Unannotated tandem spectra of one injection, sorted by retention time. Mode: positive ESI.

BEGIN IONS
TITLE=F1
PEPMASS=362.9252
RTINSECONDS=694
158.965 100
226.948 19
158.932 11
162.049 9
361.134 7
361.233 7
156.990 7
224.968 6
107.082 6
361.182 6
END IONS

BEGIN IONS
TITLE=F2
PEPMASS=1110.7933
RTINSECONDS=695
226.951 100
430.913 79
362.927 65
498.899 54
566.879 30
634.887 18
294.939 13
702.859 13
838.846 11
226.898 11
END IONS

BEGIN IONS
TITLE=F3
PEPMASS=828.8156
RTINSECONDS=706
226.949 100
216.926 23
158.965 17
135.002 13
352.896 12
420.867 10
362.920 9
226.910 8
430.911 8
294.935 8
END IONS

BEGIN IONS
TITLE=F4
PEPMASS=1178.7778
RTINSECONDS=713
430.911 100
226.951 99
362.927 54
498.902 31
702.857 29
566.888 28
430.869 24
634.869 18
158.966 16
362.868 15
END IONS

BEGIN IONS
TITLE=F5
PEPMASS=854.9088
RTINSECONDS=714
226.949 100
243.942 28
311.930 15
430.913 14
312.044 13
362.917 11
294.938 11
176.049 10
158.964 10
498.911 9
END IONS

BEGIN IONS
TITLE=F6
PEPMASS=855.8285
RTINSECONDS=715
226.950 100
362.921 25
243.941 24
312.039 23
158.966 18
294.950 15
227.954 11
379.917 10
447.905 10
243.906 10
END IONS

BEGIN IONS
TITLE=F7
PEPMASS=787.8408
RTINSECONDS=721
226.952 100
158.964 36
243.943 35
311.924 16
176.063 15
379.915 11
226.906 10
312.049 10
362.917 9
200.953 9
END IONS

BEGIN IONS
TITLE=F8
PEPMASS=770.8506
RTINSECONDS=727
226.950 100
362.922 15
158.963 13
294.935 8
216.923 7
430.912 6
270.977 3
227.958 3
218.922 3
184.068 2
END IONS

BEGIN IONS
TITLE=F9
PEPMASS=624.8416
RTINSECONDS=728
622.028 100
226.950 40
216.923 39
158.963 38
623.025 18
540.009 13
621.910 7
477.990 7
228.953 6
539.948 6
END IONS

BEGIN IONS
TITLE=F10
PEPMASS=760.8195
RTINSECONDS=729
184.074 100
226.951 47
216.923 24
218.914 12
158.965 10
352.895 10
284.912 6
185.074 6
200.957 5
226.908 5
END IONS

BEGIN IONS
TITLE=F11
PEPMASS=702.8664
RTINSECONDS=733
226.951 100
158.965 24
362.924 11
430.914 6
227.953 4
294.938 4
END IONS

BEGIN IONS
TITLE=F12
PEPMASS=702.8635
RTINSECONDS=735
226.951 100
158.964 23
362.926 12
430.909 4
227.956 3
294.940 3
END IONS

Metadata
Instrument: maXis
Run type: blank
Method: positive mode LC-MS/MS, maXis
Title: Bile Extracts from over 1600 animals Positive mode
